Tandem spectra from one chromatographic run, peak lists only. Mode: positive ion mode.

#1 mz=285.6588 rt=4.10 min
81.069 26
85.098 34
104.107 25
131.004 35
136.929 26
162.953 30
184.071 44
216.979 38
277.094 26
277.155 100

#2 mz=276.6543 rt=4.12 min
104.107 57
112.994 42
149.019 54
162.947 37
167.048 100
177.140 37
184.077 59
190.961 54
203.190 41
255.995 53

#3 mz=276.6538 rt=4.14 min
81.069 56
112.995 36
173.134 34
184.075 100
185.077 53
198.971 40
229.999 34
231.877 40
235.164 78
237.988 33

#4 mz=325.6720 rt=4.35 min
124.996 17
158.038 21
184.076 41
198.974 22
280.748 25
281.157 52
290.164 100
292.301 23
310.309 62
314.069 17

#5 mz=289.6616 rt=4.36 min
83.086 54
104.109 89
122.016 49
184.071 65
196.936 100
226.948 49
240.099 62
272.203 54
274.013 54
288.151 53

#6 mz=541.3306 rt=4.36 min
104.107 72
146.981 11
184.076 13
339.223 8
339.294 14
475.218 9
485.266 97
486.264 19
504.347 10
541.331 100

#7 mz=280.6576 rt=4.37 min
86.096 17
97.101 29
118.922 20
125.001 33
136.932 26
158.039 31
162.949 36
184.073 100
190.965 23
240.098 34

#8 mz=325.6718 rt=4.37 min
149.032 14
162.947 19
172.954 17
199.980 27
228.976 14
236.983 19
290.162 100
296.058 14
310.279 17
310.314 46

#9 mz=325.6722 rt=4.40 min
124.995 22
129.070 22
158.045 23
161.058 24
166.126 24
281.844 24
290.169 100
292.191 24
303.092 24
310.313 35

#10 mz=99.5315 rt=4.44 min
96.009 100

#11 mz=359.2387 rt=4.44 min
83.084 5
130.049 10
199.224 8
247.111 5
254.095 5
256.211 35
285.146 7
324.162 5
342.223 5
359.238 100

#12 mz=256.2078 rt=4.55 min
93.072 13
149.098 12
156.033 13
163.152 14
172.110 13
177.128 11
183.105 11
184.118 11
212.146 11
256.208 100

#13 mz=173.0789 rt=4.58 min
84.026 11
107.027 12
131.924 7
148.975 14
150.016 28
153.056 5
157.001 9
173.078 100

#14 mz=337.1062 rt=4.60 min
95.087 14
168.926 17
222.117 12
282.321 14
295.098 12
314.072 14
326.209 12
331.221 12
335.229 11
337.105 100

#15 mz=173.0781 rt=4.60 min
84.962 22
112.029 11
113.931 11
130.089 12
131.934 10
132.892 6
150.015 9
162.006 7
173.077 100

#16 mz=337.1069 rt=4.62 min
109.101 18
134.979 11
201.119 12
221.959 9
284.106 8
295.194 9
319.218 12
335.130 11
335.314 12
337.103 100

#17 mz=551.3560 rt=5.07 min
127.036 2
184.073 14
186.086 2
199.092 3
489.293 2
548.295 2
548.344 4
548.376 2
548.416 2
551.356 100

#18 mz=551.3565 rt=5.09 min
86.099 2
184.075 25
199.094 2
341.311 2
489.294 2
548.235 2
548.294 2
548.363 6
548.403 3
551.356 100

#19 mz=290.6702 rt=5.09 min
154.946 90
155.020 98
172.951 73
188.927 62
208.939 100
211.048 92
213.132 65
228.979 77
240.169 62
267.122 60

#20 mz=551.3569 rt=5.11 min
125.000 2
184.075 36
461.261 3
506.358 2
533.384 2
539.498 2
548.295 4
548.363 7
548.444 2
551.355 100

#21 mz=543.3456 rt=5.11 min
104.107 69
165.097 9
341.307 21
487.280 100
488.283 12
498.494 18
507.502 12
529.368 29
540.413 12
543.345 62

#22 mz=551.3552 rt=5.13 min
136.063 2
184.047 2
184.076 18
341.296 2
526.498 3
531.379 3
533.779 2
548.296 5
548.367 4
551.356 100

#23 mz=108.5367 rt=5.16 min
87.006 8
97.515 17
98.511 100
98.575 12
99.532 11

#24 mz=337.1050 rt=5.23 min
128.986 10
166.956 12
176.152 9
193.992 12
275.140 9
290.996 19
304.057 9
305.194 16
318.305 9
337.104 100

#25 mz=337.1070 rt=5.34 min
114.129 14
161.134 12
245.231 11
265.015 10
291.256 10
300.074 12
303.682 15
304.175 11
308.023 12
337.107 100

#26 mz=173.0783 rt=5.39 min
113.941 11
130.083 13
146.096 9
150.008 14
150.897 9
166.954 11
173.079 100

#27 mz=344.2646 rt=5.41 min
115.036 14
240.265 42
274.977 12
283.264 33
298.256 16
298.975 19
308.193 12
339.310 12
342.333 24
344.264 100

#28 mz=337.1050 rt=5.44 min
140.066 11
151.095 9
185.135 9
228.915 10
245.014 9
276.951 8
307.085 9
331.137 8
335.277 9
337.110 100

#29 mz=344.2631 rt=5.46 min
151.096 8
162.091 10
240.228 9
240.271 28
243.032 7
283.268 27
285.100 9
298.252 10
342.345 10
344.264 100

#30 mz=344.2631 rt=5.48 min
86.990 17
255.215 14
269.024 11
283.266 33
298.245 16
299.258 16
307.163 12
329.188 13
342.332 26
344.266 100

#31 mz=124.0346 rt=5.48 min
78.033 30
79.018 40
80.049 100
93.952 57
100.027 52
107.059 43
116.971 36

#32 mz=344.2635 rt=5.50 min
81.068 8
123.115 9
145.033 14
240.265 12
247.085 12
265.986 9
283.260 9
308.199 9
327.233 9
344.263 100

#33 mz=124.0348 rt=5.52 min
78.031 24
79.020 43
80.050 49
84.953 34
116.972 25
124.036 100

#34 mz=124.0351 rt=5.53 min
100.033 93
116.964 100

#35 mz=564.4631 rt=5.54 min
129.143 6
179.051 6
270.282 22
321.209 16
355.283 6
385.402 6
386.977 7
420.978 6
562.553 7
564.463 100

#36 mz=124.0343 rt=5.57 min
100.024 100
113.967 71
124.031 32

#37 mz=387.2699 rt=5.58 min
95.086 82
116.018 58
223.172 53
248.961 63
284.250 100
336.016 55
370.268 53
377.199 77
385.019 55
385.258 60

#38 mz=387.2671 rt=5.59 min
220.959 10
226.255 10
267.218 10
284.244 20
307.917 10
313.111 10
326.226 10
331.214 21
359.194 11
387.269 100

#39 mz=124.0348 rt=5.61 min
108.958 78
112.016 100
124.038 88

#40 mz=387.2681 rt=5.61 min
190.966 18
209.045 17
226.253 51
241.206 16
284.241 23
359.183 20
360.194 19
364.186 17
368.276 17
387.270 100

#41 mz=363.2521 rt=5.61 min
110.092 11
183.985 9
184.075 24
208.109 9
267.128 9
274.957 16
323.286 11
335.271 11
344.139 11
363.252 100

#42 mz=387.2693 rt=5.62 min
198.012 6
221.117 7
226.258 15
284.244 16
322.261 9
331.224 6
359.197 9
377.203 8
385.290 7
387.267 100

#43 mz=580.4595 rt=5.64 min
95.086 6
141.053 10
185.067 7
270.282 49
271.275 6
412.020 6
439.348 7
453.939 6
534.748 6
580.463 100

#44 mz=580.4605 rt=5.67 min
129.055 5
155.012 5
270.284 58
271.286 12
316.094 6
353.272 5
439.334 9
503.667 5
512.810 5
580.459 100

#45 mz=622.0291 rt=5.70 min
245.936 4
309.954 5
331.957 6
393.971 8
457.978 4
540.012 5
619.351 5
619.441 19
620.440 8
622.030 100

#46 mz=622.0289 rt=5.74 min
184.073 9
245.936 4
247.934 4
331.954 4
393.971 7
455.985 5
477.986 7
619.441 47
620.446 12
622.029 100

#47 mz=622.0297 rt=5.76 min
245.938 5
413.976 4
455.989 4
476.005 4
540.004 6
619.366 4
619.436 26
620.392 4
620.443 11
622.030 100

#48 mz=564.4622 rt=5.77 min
119.088 3
221.118 6
248.958 3
270.281 26
271.284 8
321.208 12
340.227 3
367.208 3
562.893 3
564.462 100

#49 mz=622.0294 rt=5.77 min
184.073 6
351.959 6
367.197 4
413.978 4
477.997 7
478.337 5
540.017 5
619.438 13
620.446 8
622.031 100

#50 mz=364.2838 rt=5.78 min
97.026 7
152.057 10
184.073 9
268.985 9
282.119 8
307.865 9
344.197 7
348.294 7
348.370 10
364.282 100

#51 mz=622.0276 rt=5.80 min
184.071 3
242.286 4
245.941 4
289.943 7
309.948 4
475.995 5
540.007 7
558.013 4
619.434 19
622.030 100

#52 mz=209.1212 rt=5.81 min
95.048 7
112.992 10
129.069 8
132.058 9
149.012 14
167.023 8
171.036 7
172.095 11
181.111 13
209.120 100

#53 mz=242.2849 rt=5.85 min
98.057 8
99.945 7
110.968 17
123.883 10
171.113 11
186.958 11
197.155 17
201.127 11
216.095 10
242.283 100

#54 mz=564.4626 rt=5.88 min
203.108 2
265.142 2
266.149 1
270.280 19
271.283 4
321.203 3
322.220 1
546.433 1
561.333 2
564.465 100

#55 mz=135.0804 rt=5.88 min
95.048 22
135.080 100

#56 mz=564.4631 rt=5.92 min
119.084 7
128.050 2
129.055 2
270.281 29
271.282 10
321.208 4
532.806 2
546.457 2
547.269 3
564.462 100

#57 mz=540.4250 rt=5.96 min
169.086 15
198.085 3
270.280 44
271.286 11
272.292 3
297.169 3
367.318 3
507.980 3
519.004 4
540.426 100

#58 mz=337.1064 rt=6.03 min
142.980 11
176.945 14
195.147 24
223.984 12
253.918 11
289.995 19
293.285 12
298.075 11
312.925 14
337.102 100

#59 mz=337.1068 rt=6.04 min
109.100 11
131.002 8
206.123 10
222.030 10
224.182 9
227.947 10
328.877 8
335.150 12
335.230 17
337.105 100

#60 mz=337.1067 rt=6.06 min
151.100 9
204.935 10
226.936 9
255.144 11
256.005 13
317.176 14
328.049 14
334.151 9
335.235 12
337.106 100

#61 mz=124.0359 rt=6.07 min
80.051 40
82.025 74
97.046 100
113.962 54
115.969 49

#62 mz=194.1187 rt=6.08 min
128.996 12
135.046 23
165.014 8
194.122 100

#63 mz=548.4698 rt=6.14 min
184.083 4
219.176 35
270.281 25
271.272 4
350.939 4
408.706 4
470.491 3
477.329 4
536.997 4
548.467 100

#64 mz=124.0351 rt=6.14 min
80.051 100
106.034 42
115.034 28
124.037 81

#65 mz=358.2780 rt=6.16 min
87.025 7
132.991 7
163.076 8
200.864 7
222.928 7
254.287 17
314.266 8
314.992 10
327.866 7
358.279 100

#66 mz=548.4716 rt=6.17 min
203.147 7
219.176 33
220.132 1
220.178 7
259.171 2
270.283 28
271.281 5
272.287 2
288.290 3
548.470 100

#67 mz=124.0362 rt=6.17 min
78.034 90
81.053 80
97.023 29
124.038 100

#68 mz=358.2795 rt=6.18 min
95.080 9
137.135 8
275.069 11
285.022 9
305.049 9
312.275 25
342.254 9
356.361 8
356.672 8
358.277 100

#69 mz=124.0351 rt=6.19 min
92.525 39
124.038 100

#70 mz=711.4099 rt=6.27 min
333.165 3
408.791 2
417.252 2
428.409 2
629.320 2
654.317 2
655.337 3
656.341 3
699.665 2
711.408 100

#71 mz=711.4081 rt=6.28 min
259.950 3
302.900 3
333.168 3
353.652 3
393.218 3
443.240 3
446.940 3
676.127 3
687.343 3
711.408 100

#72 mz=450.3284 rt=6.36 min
138.020 97
170.165 13
198.041 11
236.040 12
357.938 12
387.659 10
403.765 13
407.757 18
426.250 13
450.326 100

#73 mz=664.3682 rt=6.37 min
177.033 16
190.005 6
248.002 10
433.295 7
535.333 28
536.318 13
569.896 7
589.338 12
590.323 10
664.368 100

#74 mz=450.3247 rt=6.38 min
113.002 13
138.023 100
151.112 13
177.009 13
198.043 30
245.070 12
343.082 14
343.199 17
447.308 13
450.331 97

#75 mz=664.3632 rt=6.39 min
130.051 10
190.000 14
288.046 9
418.324 11
432.308 13
535.325 16
536.322 13
537.346 10
589.329 18
664.370 100

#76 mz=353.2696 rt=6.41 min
121.101 78
133.097 83
195.127 94
202.929 100
232.082 75
238.222 72
302.176 94
305.948 89
333.303 86
335.295 89

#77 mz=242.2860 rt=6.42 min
85.099 12
97.100 11
116.973 8
121.033 7
129.074 7
175.044 8
242.288 100

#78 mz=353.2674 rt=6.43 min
139.072 10
239.125 10
290.292 10
317.688 10
320.213 16
324.303 11
335.300 24
345.293 10
351.228 40
353.265 100

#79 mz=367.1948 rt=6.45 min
148.875 5
151.048 5
181.104 5
184.085 5
187.146 5
311.297 10
349.103 5
357.302 7
365.139 11
367.194 100

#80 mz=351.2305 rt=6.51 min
93.067 10
101.067 7
133.016 6
170.082 6
170.824 7
175.029 7
184.101 11
194.045 6
265.292 8
351.227 100

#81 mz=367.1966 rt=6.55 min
135.047 8
147.000 6
166.067 8
189.100 7
264.272 6
278.115 7
311.286 6
365.133 14
365.268 52
367.197 100

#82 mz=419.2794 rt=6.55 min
79.054 4
125.002 3
169.017 4
184.074 5
249.209 4
260.178 4
357.234 4
382.198 4
401.271 4
419.277 100

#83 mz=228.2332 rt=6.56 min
77.986 7
114.968 10
116.974 6
145.102 6
145.933 5
155.054 8
192.192 5
211.226 7
213.122 7
228.235 100

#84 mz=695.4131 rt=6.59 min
219.177 5
301.173 3
331.212 4
367.197 5
393.245 3
546.389 3
612.317 3
641.333 4
692.471 4
695.410 100

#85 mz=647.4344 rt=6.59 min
343.152 6
343.195 100
344.201 28
347.186 5
361.205 60
362.208 10
647.433 6

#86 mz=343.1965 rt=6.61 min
81.071 5
95.087 5
169.059 5
171.030 6
185.050 4
224.805 5
247.243 5
251.129 6
305.263 4
343.194 100

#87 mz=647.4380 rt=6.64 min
343.197 100
344.200 14
361.206 59
362.208 15

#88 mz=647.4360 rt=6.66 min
343.196 100
344.199 20
361.207 55
362.209 20

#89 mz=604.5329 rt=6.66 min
123.120 7
127.113 8
147.120 8
149.134 11
175.148 7
283.249 15
367.336 100
368.342 32
385.347 91
386.352 20

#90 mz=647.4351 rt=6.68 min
343.195 100
344.200 22
361.205 54
362.211 11
647.441 7

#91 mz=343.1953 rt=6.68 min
98.976 6
181.109 6
197.015 7
201.085 6
235.068 7
239.102 7
287.226 8
301.150 6
341.162 7
343.195 100

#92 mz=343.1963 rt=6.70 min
91.052 8
226.141 9
245.095 7
281.114 10
281.238 9
297.092 8
305.249 7
313.261 7
341.210 7
343.197 100

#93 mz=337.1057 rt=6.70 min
97.103 12
132.079 12
181.011 15
215.034 12
251.041 18
259.946 12
263.114 13
335.147 13
335.221 26
337.105 100

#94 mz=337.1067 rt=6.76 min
94.863 20
97.092 12
143.001 11
186.969 13
203.142 15
207.067 14
277.025 18
335.150 12
335.230 18
337.102 100

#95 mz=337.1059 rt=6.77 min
95.084 11
128.986 9
151.082 8
163.145 9
273.171 8
281.208 9
291.254 8
314.951 7
335.229 17
337.109 100

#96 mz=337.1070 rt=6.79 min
153.065 10
170.156 10
200.115 12
205.883 13
249.138 11
257.000 10
294.973 12
297.944 13
307.153 12
337.106 100

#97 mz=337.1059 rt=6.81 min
95.085 8
139.042 6
179.019 9
191.036 8
209.079 8
250.955 7
295.912 10
299.213 9
305.978 9
337.107 100

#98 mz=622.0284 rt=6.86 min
243.929 4
245.937 5
248.979 4
290.928 4
311.944 4
413.976 4
455.986 6
540.004 5
619.376 4
622.032 100

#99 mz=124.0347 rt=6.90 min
74.937 100
83.059 96
84.957 96
107.022 96

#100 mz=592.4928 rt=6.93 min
255.826 3
296.305 2
298.311 22
301.190 2
321.207 3
435.840 2
442.929 3
455.013 3
475.273 3
592.495 100

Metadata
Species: Mus musculus
Mass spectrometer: maXis
This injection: material: brain; treatment: poly I:C, no Streptococcus
Study: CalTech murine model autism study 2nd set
